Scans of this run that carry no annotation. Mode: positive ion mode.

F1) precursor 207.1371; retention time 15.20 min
dominant (over 60%): m/z 129.1035, 189.1587
major (25 to 60%): m/z 91.0402
minor (5 to 25%): m/z 57.0786, 85.0675, 95.1274, 109.1364, 119.0095, 123.1265, 135.0204, 137.1538, 147.0997, 148.9668, 151.0732, 161.0937, 165.1160, 166.1115, 179.1723
trace (up to 5%): m/z 81.0509, 105.0563, 107.0704, 124.0286, 125.0796, 145.1158, 171.1281

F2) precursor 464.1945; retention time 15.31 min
dominant (over 60%): m/z 408.1047
major (25 to 60%): m/z 391.1059, 407.1023
minor (5 to 25%): m/z 137.0068, 161.0364, 181.8591, 196.9847, 197.1442, 229.1236, 233.2660, 252.2981, 270.2445, 275.0075, 276.0090, 292.0093, 298.6934, 323.2571, 335.0442, 351.0391, 352.0422, 393.3662, 394.6680, 405.3082
trace (up to 5%): m/z 131.0972

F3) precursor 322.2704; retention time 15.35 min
dominant (over 60%): m/z 322.2705
major (25 to 60%): m/z 321.2624
minor (5 to 25%): m/z 321.2335
trace (up to 5%): m/z 321.1452, 321.1973, 322.1726, 322.1907, 322.3320, 322.3460, 322.3649, 322.4002

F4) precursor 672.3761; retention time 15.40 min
dominant (over 60%): m/z 391.1068
major (25 to 60%): m/z 161.0362, 335.0439, 447.1694
minor (5 to 25%): m/z 179.0469, 259.0133

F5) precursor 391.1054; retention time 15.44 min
dominant (over 60%): m/z 161.0361, 391.1065
major (25 to 60%): m/z 162.0394, 335.0436, 336.0473
minor (5 to 25%): m/z 179.0466, 180.0501
trace (up to 5%): m/z 101.0981, 147.0198, 160.0166, 172.1671, 175.0154, 220.0031, 225.2414, 242.0653, 299.8377, 371.7262

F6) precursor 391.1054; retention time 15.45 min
dominant (over 60%): m/z 335.0319
major (25 to 60%): m/z 160.9447, 336.0356
minor (5 to 25%): m/z 161.9450
trace (up to 5%): m/z 178.9786, 241.0369, 374.2553

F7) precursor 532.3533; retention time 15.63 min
dominant (over 60%): m/z 375.1719, 431.2340
major (25 to 60%): m/z 487.2970
minor (5 to 25%): m/z 532.3533
trace (up to 5%): m/z 319.1093

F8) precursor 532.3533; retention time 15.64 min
dominant (over 60%): m/z 487.3087
major (25 to 60%): m/z 431.2075

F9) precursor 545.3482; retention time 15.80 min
dominant (over 60%): m/z 529.4771
minor (5 to 25%): m/z 184.0739, 185.0361, 207.9583, 527.4614, 528.4421
trace (up to 5%): m/z 403.3820, 441.3542, 447.2013, 459.3358

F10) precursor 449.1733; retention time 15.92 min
dominant (over 60%): m/z 393.1128, 449.1760
major (25 to 60%): m/z 161.0362, 337.0490
minor (5 to 25%): m/z 162.0393, 163.0406, 179.0463, 259.0128, 260.0164, 261.0172, 335.0447, 336.0470, 392.1100
trace (up to 5%): m/z 117.0092, 147.1165, 148.1217, 150.8359, 155.0098, 164.8119, 180.0499, 181.0511, 190.1645, 241.0648, 242.0685, 243.0193, 391.1039

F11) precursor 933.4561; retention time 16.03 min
dominant (over 60%): m/z 375.1721, 391.1070, 447.1695
major (25 to 60%): m/z 161.0363, 335.0443, 431.2343
minor (5 to 25%): m/z 179.0467, 259.0130, 319.1095
trace (up to 5%): m/z 241.0622, 487.2968

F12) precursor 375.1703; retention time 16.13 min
dominant (over 60%): m/z 319.1091
major (25 to 60%): m/z 263.0467, 375.1720

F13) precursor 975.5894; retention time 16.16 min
dominant (over 60%): m/z 488.3304
major (25 to 60%): m/z 375.1468, 376.1664, 431.2279, 432.2490, 487.3107, 489.3198
minor (5 to 25%): m/z 263.0126, 319.0742, 320.0742, 377.1608, 433.2383
trace (up to 5%): m/z 264.0090, 321.1575

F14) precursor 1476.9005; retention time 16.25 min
dominant (over 60%): m/z 531.4333, 923.6511, 1179.3165
major (25 to 60%): m/z 969.7614, 1397.7133, 1460.0349, 1475.3729
minor (5 to 25%): m/z 991.6637, 1033.7834, 1144.5902, 1150.8079, 1343.5365, 1418.5332

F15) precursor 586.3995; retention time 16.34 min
dominant (over 60%): m/z 487.4230, 568.5963
major (25 to 60%): m/z 525.2618, 526.3231, 569.5229
minor (5 to 25%): m/z 361.3033, 367.0626, 387.3312, 431.3574, 474.4855, 488.2264, 499.2853, 501.4329, 504.4505, 510.5579, 512.2276, 513.2340, 527.3246, 528.4050, 529.1792, 530.3726, 531.2092, 540.4109, 545.2684, 548.3864, 551.4396, 563.3423, 571.4797

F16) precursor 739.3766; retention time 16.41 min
dominant (over 60%): m/z 545.4161, 721.5494
major (25 to 60%): m/z 570.4448, 641.4327, 678.4321, 679.5821, 683.5884, 695.7455
minor (5 to 25%): m/z 195.0375, 253.1575, 431.3647, 437.3408, 441.3353, 451.3243, 455.4434, 488.4007, 509.3295, 554.8486, 559.3021, 619.3724, 624.1058, 653.4408, 664.1498, 665.2639, 681.4129, 693.7352, 720.6530, 722.5128

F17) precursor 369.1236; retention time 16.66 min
dominant (over 60%): m/z 327.2182, 351.3318
major (25 to 60%): m/z 297.3581, 350.3459
minor (5 to 25%): m/z 123.0424, 140.1010, 141.1115, 217.2076, 239.2929, 247.2498, 249.2425, 267.2820, 281.2440, 285.2904, 287.1237, 294.3657, 295.3258, 299.1900, 309.3247, 311.3468, 313.2533, 315.3553, 323.3118, 325.3516, 352.3361
trace (up to 5%): m/z 221.0558, 255.1588

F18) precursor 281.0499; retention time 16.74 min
dominant (over 60%): m/z 263.2567
major (25 to 60%): m/z 245.2552, 264.2413
minor (5 to 25%): m/z 246.2322
trace (up to 5%): m/z 128.0362, 135.0447, 142.0269, 149.0893, 151.1704, 156.1078, 163.1990, 165.1177, 170.1362, 179.2003, 184.1742, 221.2408

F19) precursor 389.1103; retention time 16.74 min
dominant (over 60%): m/z 123.0799, 333.1023
major (25 to 60%): m/z 90.1186, 130.9989, 228.9546, 250.2238, 371.2935

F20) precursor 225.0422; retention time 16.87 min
dominant (over 60%): m/z 207.1801, 208.9625
minor (5 to 25%): m/z 123.0635, 137.1100, 151.1826, 161.1398, 165.0687, 167.0476, 169.1738, 179.1911, 183.0523, 183.9748, 189.0976, 208.1157, 211.0334
trace (up to 5%): m/z 105.0055, 109.1071, 111.1274, 113.1313, 119.0500, 121.0973, 124.0198, 133.0307, 163.1945, 180.2069, 182.0464, 193.1349, 195.1666

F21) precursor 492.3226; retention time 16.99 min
dominant (over 60%): m/z 475.3730
minor (5 to 25%): m/z 194.9537, 379.3895, 380.3861, 447.3629, 483.9706
trace (up to 5%): m/z 337.3501, 419.3752, 436.3563, 473.7714

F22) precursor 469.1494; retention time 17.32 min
dominant (over 60%): m/z 451.3860
major (25 to 60%): m/z 450.3517, 452.4352
minor (5 to 25%): m/z 184.1047, 241.1424, 281.1148, 375.2639, 408.2155, 409.2571, 411.3470, 413.4589, 423.3870, 433.4150
trace (up to 5%): m/z 177.0434, 261.2681, 269.2746, 289.3062, 329.2198, 337.3109, 364.2993, 381.3047, 391.2860, 393.1110, 395.4796, 407.4029, 435.4806, 437.3593, 460.3062

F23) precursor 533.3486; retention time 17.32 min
dominant (over 60%): m/z 195.0029, 339.2893
major (25 to 60%): m/z 176.9923
minor (5 to 25%): m/z 146.9816, 184.0732, 269.0409, 376.1759, 379.2817, 421.1765, 432.2339, 441.2374, 459.2460, 515.2766
trace (up to 5%): m/z 107.0548, 113.9597, 135.9370, 162.1126, 227.0357, 245.7520, 393.0225, 443.0309, 474.8767

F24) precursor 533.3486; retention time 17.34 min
dominant (over 60%): m/z 441.2917, 515.3478
major (25 to 60%): m/z 194.9456
minor (5 to 25%): m/z 176.9091, 269.1258, 339.3357, 379.3457, 409.2629, 442.2755, 473.4535, 475.3844, 477.3464, 488.1583, 489.4264, 516.3229, 525.0868
trace (up to 5%): m/z 147.1798, 233.2185, 271.2533, 340.2977, 421.1832, 431.3287, 447.4064, 451.3227, 459.3777, 474.3515, 505.3067, 517.0679

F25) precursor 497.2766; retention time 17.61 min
dominant (over 60%): m/z 184.0731, 497.2784
minor (5 to 25%): m/z 185.0768, 441.2156
trace (up to 5%): m/z 104.1068, 479.3301

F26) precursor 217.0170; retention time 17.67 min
dominant (over 60%): m/z 157.0311, 161.1331, 199.0458
major (25 to 60%): m/z 121.0677, 133.0318, 135.1076, 147.0779, 155.0548, 173.0959, 175.1094, 176.0358, 189.2197
minor (5 to 25%): m/z 81.0416, 95.0942, 107.0914, 109.0811, 110.9948, 119.0838, 128.9884, 149.1453, 158.0783, 159.1032
trace (up to 5%): m/z 57.0577, 115.1500, 137.0627, 156.0544, 161.9816, 173.8463

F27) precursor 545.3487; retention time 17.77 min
dominant (over 60%): m/z 184.0730
major (25 to 60%): m/z 104.1067, 185.0766
minor (5 to 25%): m/z 124.9989, 149.9125, 158.9323, 421.1250, 490.8903

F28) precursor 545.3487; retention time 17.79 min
dominant (over 60%): m/z 485.3069, 527.3246
major (25 to 60%): m/z 441.2525, 528.3279
minor (5 to 25%): m/z 184.0571, 185.0809, 207.9606, 433.4106, 459.3128, 486.4995, 487.3542
trace (up to 5%): m/z 167.9623, 258.0420, 307.3417, 318.2941, 328.1187, 341.2963, 356.2923, 359.2884, 363.1553, 392.8607, 416.4170, 444.3577, 449.2921, 460.5287, 490.0775, 503.4212, 509.2252

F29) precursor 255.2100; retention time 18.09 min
dominant (over 60%): m/z 199.1114
major (25 to 60%): m/z 145.0431, 237.2254
minor (5 to 25%): m/z 109.0564, 119.0146, 131.0428, 147.0831, 157.0301, 159.0609, 171.0877, 173.1250, 185.0934, 195.1676, 213.1309, 219.2396, 227.1068
trace (up to 5%): m/z 81.0950, 111.1485, 125.0271, 133.0752, 135.0439, 137.0547, 149.1566, 161.0764, 163.1745, 175.1123, 187.1761, 238.2100

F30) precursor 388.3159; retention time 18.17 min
dominant (over 60%): m/z 370.3488, 371.2574
minor (5 to 25%): m/z 131.0872, 228.2740, 265.2229, 267.3041, 302.9487, 313.2857, 328.3834, 329.3248, 331.2409, 332.2049, 342.4160, 345.2400, 371.9080
trace (up to 5%): m/z 162.1938, 164.1866, 174.0371, 202.9806, 215.9795, 284.3265, 316.0649, 325.2241, 333.1419, 341.3296, 343.4026, 347.2634, 358.3789

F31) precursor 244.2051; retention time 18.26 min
dominant (over 60%): m/z 202.1458, 226.2126, 227.1605
major (25 to 60%): m/z 123.0423, 147.0170, 159.1565, 160.1857, 161.0910, 162.1221, 173.1503, 174.0346, 183.1543, 184.1985, 184.9364, 188.2004
minor (5 to 25%): m/z 81.0569, 96.0958, 121.0516, 133.1620, 135.1562, 136.1008, 146.0096, 152.9809, 169.0111, 175.0815, 181.1994, 201.0832, 207.7881

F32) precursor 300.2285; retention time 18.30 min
dominant (over 60%): m/z 282.2620
minor (5 to 25%): m/z 240.0926, 283.1836
trace (up to 5%): m/z 227.1118, 228.2110, 239.2293, 244.2383, 264.2914

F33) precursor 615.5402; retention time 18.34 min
dominant (over 60%): m/z 503.4870
major (25 to 60%): m/z 476.4682
minor (5 to 25%): m/z 460.4874, 502.4987, 504.5052
trace (up to 5%): m/z 140.0307, 364.3135, 475.4298, 477.5310, 486.4653, 598.5891

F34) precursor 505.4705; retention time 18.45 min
dominant (over 60%): m/z 364.2923
minor (5 to 25%): m/z 363.2881, 376.1743, 432.2391, 449.2054
trace (up to 5%): m/z 95.0852, 96.0784, 96.9639, 142.1086, 184.0735, 207.8839, 219.1363, 243.0423, 259.9876, 375.1754, 399.7935, 488.3059, 502.1136

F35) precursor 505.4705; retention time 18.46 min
dominant (over 60%): m/z 364.3310, 488.3436
major (25 to 60%): m/z 278.1877, 487.3465
minor (5 to 25%): m/z 243.1411, 261.2165, 363.3517, 445.3882, 447.3050, 449.2566, 459.3845, 469.4357
trace (up to 5%): m/z 228.1922, 299.0559, 333.3055, 391.9349, 420.2283, 424.2748, 441.4601, 443.2389, 446.4456, 464.0435, 489.1611, 496.5856

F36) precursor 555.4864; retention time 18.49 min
dominant (over 60%): m/z 539.5011
major (25 to 60%): m/z 278.2309, 328.1970, 497.3575, 538.4515
minor (5 to 25%): m/z 243.2530, 261.3250, 327.2501, 329.2072, 495.3430, 496.3466, 519.6094, 537.3892, 546.7752
trace (up to 5%): m/z 219.2080, 221.0684, 361.3376, 367.3560, 371.4373, 426.3366, 463.3802, 467.5140, 469.4161, 474.3091, 481.5196, 498.4960, 520.4886, 547.5579

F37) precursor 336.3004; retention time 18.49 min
dominant (over 60%): m/z 147.1159
major (25 to 60%): m/z 95.0851, 96.0809, 102.9145, 109.1005, 123.0788, 135.0784, 150.8551, 238.1438, 249.7965, 318.7964, 320.8008, 321.2023

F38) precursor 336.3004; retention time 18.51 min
dominant (over 60%): m/z 273.2467
major (25 to 60%): m/z 147.0717, 291.2633, 318.3134, 319.2965
minor (5 to 25%): m/z 167.1258, 187.1108, 207.1478, 235.1525, 247.0966, 248.2016, 255.2385, 276.2306, 278.0890, 280.2019, 294.1929, 301.3115, 308.2132, 320.2451
trace (up to 5%): m/z 81.0660, 160.0342, 163.0547, 214.1994, 220.1369, 252.1319, 260.1945, 263.1848, 275.1632

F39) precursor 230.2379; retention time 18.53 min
dominant (over 60%): m/z 88.0415, 102.0170, 103.0374
major (25 to 60%): m/z 89.0438, 116.0246
minor (5 to 25%): m/z 57.0875, 74.0403, 83.0960, 86.0788, 100.0434, 114.1073, 117.0494, 130.0435, 131.0789, 144.1324, 145.0715, 158.2076, 159.1369, 173.1709, 187.1877, 192.2169, 212.1997
trace (up to 5%): m/z 84.0444, 97.0122, 101.0771, 110.0334, 112.0359, 210.2336

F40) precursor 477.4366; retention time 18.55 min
dominant (over 60%): m/z 250.2140
minor (5 to 25%): m/z 99.9090, 155.0093, 218.0580, 221.2364, 221.9354, 228.2253, 237.1315, 271.9860, 288.2151, 314.2761, 319.9972, 419.2553, 434.2404, 448.1208, 468.6805

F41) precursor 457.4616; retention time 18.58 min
dominant (over 60%): m/z 229.1616
major (25 to 60%): m/z 228.1804, 230.1664
trace (up to 5%): m/z 439.2530

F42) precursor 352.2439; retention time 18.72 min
dominant (over 60%): m/z 194.0581, 292.2213, 334.3057
major (25 to 60%): m/z 165.0578, 193.0195, 210.1035, 306.2833, 335.3754, 350.3629
minor (5 to 25%): m/z 123.1077, 127.9606, 150.1257, 164.0906, 166.1703, 192.1979, 231.1555, 240.2215, 270.2489, 293.3265, 295.2538, 308.2996, 310.3515, 316.3083, 317.2818
trace (up to 5%): m/z 81.0640, 151.1643, 222.1920, 227.2047

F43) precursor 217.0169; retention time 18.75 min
dominant (over 60%): m/z 155.1331, 157.1264, 161.0875, 173.1121, 199.1127
major (25 to 60%): m/z 119.1110, 133.0311, 147.1422, 175.1730, 189.2126
minor (5 to 25%): m/z 107.1004, 109.0966, 111.1234, 114.0674, 121.0081, 123.1108, 128.9102, 143.0573, 149.0602, 158.0988, 174.1591, 176.0799, 200.1898
trace (up to 5%): m/z 106.1065, 115.0680, 120.1372, 159.0247, 171.1863

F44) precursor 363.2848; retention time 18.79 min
dominant (over 60%): m/z 307.1417
major (25 to 60%): m/z 195.0670, 345.4254
minor (5 to 25%): m/z 133.1120, 177.1828, 209.1369, 251.1582, 305.2793, 319.3187, 346.3107
trace (up to 5%): m/z 89.0464, 135.0257, 149.0618, 151.1443, 163.1877, 169.1475, 187.1262, 191.1506, 241.2289, 243.3074, 271.2830, 275.2937, 279.2141, 281.0688, 293.1469, 303.2914, 308.0381, 317.3581

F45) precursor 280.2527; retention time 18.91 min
dominant (over 60%): m/z 263.2408
major (25 to 60%): m/z 245.2277
minor (5 to 25%): m/z 244.1972, 262.2691
trace (up to 5%): m/z 151.0827, 163.0982, 164.1703, 165.1052, 178.1633, 179.1292, 184.1470, 196.1766, 198.1647, 206.1601, 210.1723, 224.2468, 243.2003

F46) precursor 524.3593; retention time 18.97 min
dominant (over 60%): m/z 184.0731
major (25 to 60%): m/z 185.0768
minor (5 to 25%): m/z 104.1067, 186.0775, 524.3586
trace (up to 5%): m/z 282.0021, 478.3279, 496.2332, 496.3391, 506.3491

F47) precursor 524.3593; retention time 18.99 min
dominant (over 60%): m/z 184.0012, 506.3915
major (25 to 60%): m/z 185.0015
minor (5 to 25%): m/z 185.9990
trace (up to 5%): m/z 339.3040, 478.4007, 496.3682, 504.4112, 505.4637

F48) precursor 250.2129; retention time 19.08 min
dominant (over 60%): m/z 232.2490
major (25 to 60%): m/z 151.0744, 231.1634
minor (5 to 25%): m/z 95.0341, 125.0895, 137.0981, 138.0590, 142.0013, 147.1008, 161.1868, 163.1868, 165.1480, 176.0676, 177.1528, 178.1388, 190.0865, 190.9816
trace (up to 5%): m/z 96.0690, 135.0764, 148.1489, 149.0845, 150.0990, 152.0341, 162.1164, 172.9151, 175.1416, 186.1913, 214.1597

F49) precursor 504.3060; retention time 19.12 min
dominant (over 60%): m/z 486.3159
major (25 to 60%): m/z 363.2795, 445.2753
minor (5 to 25%): m/z 487.3140
trace (up to 5%): m/z 443.2551

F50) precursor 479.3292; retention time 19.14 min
dominant (over 60%): m/z 419.3424
major (25 to 60%): m/z 420.3376

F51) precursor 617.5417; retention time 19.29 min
dominant (over 60%): m/z 504.4366, 505.4389
major (25 to 60%): m/z 477.4423, 478.4009, 503.4360
minor (5 to 25%): m/z 225.9045, 462.4613, 463.4418, 476.4359, 502.4261, 599.4287, 600.3188
trace (up to 5%): m/z 140.0716, 141.0945, 305.9836, 345.9468, 365.3157, 461.5345, 470.3832, 506.4930, 557.3401, 559.3727, 602.5419

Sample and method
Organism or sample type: Homo sapiens
Instrument: LTQ Orbitrap Velos
Study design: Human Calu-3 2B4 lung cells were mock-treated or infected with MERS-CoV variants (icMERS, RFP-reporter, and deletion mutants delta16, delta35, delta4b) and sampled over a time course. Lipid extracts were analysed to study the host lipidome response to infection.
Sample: method: lipidomics, positive mode; treatment: icMERS-CoV infection; time: 7 hours; material: Calu-3 2B4 cells
Title: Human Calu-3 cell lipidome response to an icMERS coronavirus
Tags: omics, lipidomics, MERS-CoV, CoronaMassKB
